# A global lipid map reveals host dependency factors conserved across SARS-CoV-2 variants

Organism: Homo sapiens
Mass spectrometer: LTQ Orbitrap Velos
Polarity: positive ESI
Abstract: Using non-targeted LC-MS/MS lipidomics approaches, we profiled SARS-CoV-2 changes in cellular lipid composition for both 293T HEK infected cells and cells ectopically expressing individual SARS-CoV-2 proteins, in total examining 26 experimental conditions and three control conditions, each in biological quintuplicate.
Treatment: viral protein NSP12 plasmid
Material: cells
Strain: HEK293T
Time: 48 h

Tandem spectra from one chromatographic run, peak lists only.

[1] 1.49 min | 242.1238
dominant [over 50%]	224.265	225.183
major [20 to 50%]	137.122	207.219
minor [5 to 20%]	124.090
trace [up to 5%]	126.129

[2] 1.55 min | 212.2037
dominant [over 50%]	136.036	138.178	152.175
major [20 to 50%]	124.137	153.186	194.195
minor [5 to 20%]	155.155	177.808	179.168

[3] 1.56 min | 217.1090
dominant [over 50%]	155.149	173.144	199.190
major [20 to 50%]	111.116	129.146	176.141

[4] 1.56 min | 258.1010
dominant [over 50%]	258.098
trace [up to 5%]	243.011

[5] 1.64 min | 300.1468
dominant [over 50%]	269.256	283.309
major [20 to 50%]	225.100	239.280
minor [5 to 20%]	133.966	198.077	206.143	218.057	237.014	243.281	259.122	264.193
trace [up to 5%]	241.009	258.271	280.253

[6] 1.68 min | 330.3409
dominant [over 50%]	330.339
trace [up to 5%]	98.984	104.992	116.996	180.926	206.209	269.269

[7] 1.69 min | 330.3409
dominant [over 50%]	248.011	288.051	312.328	313.339
major [20 to 50%]	110.014	213.104	253.193	258.090	259.232	285.252
minor [5 to 20%]	102.115	118.096	145.192	148.000	150.076	155.162	177.068	187.067	192.005	199.007	220.163	251.894	254.082	260.302	272.298	281.755
trace [up to 5%]	116.835	182.126	255.240

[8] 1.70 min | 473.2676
dominant [over 50%]	455.337	456.515
major [20 to 50%]	249.277	252.142	291.270	313.193	331.211	345.871	385.342	388.910	399.479	413.024	430.882
minor [5 to 20%]	197.141	206.008	245.081	267.146	357.019	384.337	415.793	429.507	438.511
trace [up to 5%]	151.018

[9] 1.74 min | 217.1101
dominant [over 50%]	155.095	199.217
major [20 to 50%]	173.093
minor [5 to 20%]	161.176

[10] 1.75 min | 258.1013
dominant [over 50%]	258.098
trace [up to 5%]	99.898	99.988	111.106	124.904	128.066	164.150	182.138	197.202	212.868

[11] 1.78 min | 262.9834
dominant [over 50%]	245.145
major [20 to 50%]	105.069	191.094
minor [5 to 20%]	81.108	123.127	132.939	177.137	205.871
trace [up to 5%]	121.138	181.073	205.005

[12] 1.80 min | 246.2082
dominant [over 50%]	228.341
major [20 to 50%]	171.247	189.271	229.250
minor [5 to 20%]	231.337
trace [up to 5%]	204.199

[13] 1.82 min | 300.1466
dominant [over 50%]	268.337
major [20 to 50%]	282.257	283.285
minor [5 to 20%]	106.138	240.219	250.261	273.273
trace [up to 5%]	151.169	156.148	197.111	198.154	265.292

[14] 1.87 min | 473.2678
dominant [over 50%]	413.132	456.271
major [20 to 50%]	167.141	209.163	361.043	388.771	455.254
minor [5 to 20%]	165.014	197.002	213.018	228.187	312.918	375.239	391.154	399.117	405.038
trace [up to 5%]	253.025

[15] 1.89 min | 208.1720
dominant [over 50%]	208.171
trace [up to 5%]	103.124	126.999	139.940	186.868	206.072

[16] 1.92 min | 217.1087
dominant [over 50%]	155.035	199.128
major [20 to 50%]	173.043
minor [5 to 20%]	111.102
trace [up to 5%]	129.001	158.097	198.194

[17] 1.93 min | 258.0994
dominant [over 50%]	258.097
trace [up to 5%]	149.904	155.903	180.121	230.926

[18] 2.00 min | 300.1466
dominant [over 50%]	283.326
major [20 to 50%]	269.320
minor [5 to 20%]	183.077	226.092	241.205	254.307	264.305
trace [up to 5%]	95.092	99.037	135.970	169.177	227.043

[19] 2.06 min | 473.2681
dominant [over 50%]	354.931	383.246	455.298
major [20 to 50%]	227.157	251.236	285.185	381.429	399.408	411.372	413.048	415.124	445.535
minor [5 to 20%]	250.156	275.115	329.327	357.198	387.276	389.028	395.685	401.002	427.080	431.284	456.399
trace [up to 5%]	332.907

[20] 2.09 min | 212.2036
dominant [over 50%]	72.057
major [20 to 50%]	136.159	195.186
minor [5 to 20%]	138.059	166.201
trace [up to 5%]	94.995	170.025

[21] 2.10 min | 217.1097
dominant [over 50%]	155.068	173.105	199.120
minor [5 to 20%]	81.098	111.152	143.008	158.038	197.960

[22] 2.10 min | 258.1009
dominant [over 50%]	258.097
trace [up to 5%]	94.090	122.109	122.978	169.009	199.833	201.769

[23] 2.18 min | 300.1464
dominant [over 50%]	268.233	283.215
major [20 to 50%]	282.198
minor [5 to 20%]	241.136	281.196

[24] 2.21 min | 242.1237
dominant [over 50%]	137.128	159.151	207.225	214.108
major [20 to 50%]	201.010
minor [5 to 20%]	60.016	154.183

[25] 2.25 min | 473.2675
dominant [over 50%]	357.243	455.222	456.159
major [20 to 50%]	367.022	376.747	380.221	408.767	411.343	438.306	462.378
minor [5 to 20%]	122.997	177.113	181.037	267.214	269.058	303.114	316.211	367.979	371.296	412.855	436.369	442.215
trace [up to 5%]	125.111	133.147	191.242	210.130	261.118	292.093	355.067	359.258	385.240	400.134	415.384	444.271

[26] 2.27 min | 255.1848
dominant [over 50%]	237.261
major [20 to 50%]	156.195	195.158
minor [5 to 20%]	95.037	96.999	121.104	142.175	199.210	219.109	220.078	238.231
trace [up to 5%]	123.028	149.189

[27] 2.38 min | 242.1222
dominant [over 50%]	225.209
major [20 to 50%]	207.179
minor [5 to 20%]	114.058	142.094	154.164	168.023
trace [up to 5%]	152.037	196.070	198.048

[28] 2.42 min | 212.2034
dominant [over 50%]	71.999	86.080
major [20 to 50%]	152.163	179.206	195.234
minor [5 to 20%]	100.108	109.973	123.046	125.161	125.838	138.029	142.093	153.082	169.156	177.182	180.113
trace [up to 5%]	132.085	149.087

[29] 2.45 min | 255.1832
dominant [over 50%]	237.233
major [20 to 50%]	195.207
minor [5 to 20%]	113.056	166.063	179.202	183.175	196.210	199.162	220.255	223.128
trace [up to 5%]	127.130	139.015	159.183	184.094	185.215

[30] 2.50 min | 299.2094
dominant [over 50%]	198.179
minor [5 to 20%]	155.115	184.167	199.240	239.190	256.173	267.335	281.251	282.301
trace [up to 5%]	114.998	130.085	197.141	270.256

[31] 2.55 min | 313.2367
dominant [over 50%]	255.153
major [20 to 50%]	123.111	205.078	253.271	257.232	268.294	295.250
minor [5 to 20%]	149.043	163.070	171.073	181.106	187.090	199.257	201.221	211.030	267.221	278.018	281.287	285.205
trace [up to 5%]	81.113	85.961	125.144	131.048	217.065	225.259	231.006	236.257	241.232	296.266

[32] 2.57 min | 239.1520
dominant [over 50%]	89.020	133.042
major [20 to 50%]	177.132
minor [5 to 20%]	151.067	195.115	221.224
trace [up to 5%]	165.166	222.036

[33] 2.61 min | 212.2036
dominant [over 50%]	194.205
major [20 to 50%]	136.146	153.134	178.184	179.145	180.124	185.063	195.188
minor [5 to 20%]	138.012	141.120	152.076
trace [up to 5%]	154.121

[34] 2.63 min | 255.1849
dominant [over 50%]	172.973	187.109	237.146
major [20 to 50%]	223.218
minor [5 to 20%]	105.010	154.018	156.205	181.216	199.156	209.101	219.245
trace [up to 5%]	99.039

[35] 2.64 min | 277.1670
dominant [over 50%]	203.227	219.267	249.302
major [20 to 50%]	215.149	218.085	231.091	259.108
minor [5 to 20%]	113.075	208.193	213.147	217.079	221.161	245.168
trace [up to 5%]	241.126

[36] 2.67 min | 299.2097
dominant [over 50%]	198.233
minor [5 to 20%]	155.053	199.155	217.080	256.291	267.257	268.302
trace [up to 5%]	99.114	137.053	184.098	197.091	212.175	224.214	255.228

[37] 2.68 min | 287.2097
dominant [over 50%]	255.217
minor [5 to 20%]	155.095	177.202	228.183	269.293
trace [up to 5%]	86.040	115.978	137.019	171.127	171.923	270.318

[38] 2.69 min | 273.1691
dominant [over 50%]	159.143	185.179	228.079	255.100
major [20 to 50%]	202.237	213.175
minor [5 to 20%]	89.107	97.040	99.103	102.136	153.117	160.053	204.235	212.010	219.104	227.249	231.249	243.199
trace [up to 5%]	62.908

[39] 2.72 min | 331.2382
dominant [over 50%]	185.145
minor [5 to 20%]	187.194	199.144	256.275
trace [up to 5%]	299.186

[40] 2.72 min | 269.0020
dominant [over 50%]	104.993
major [20 to 50%]	186.996
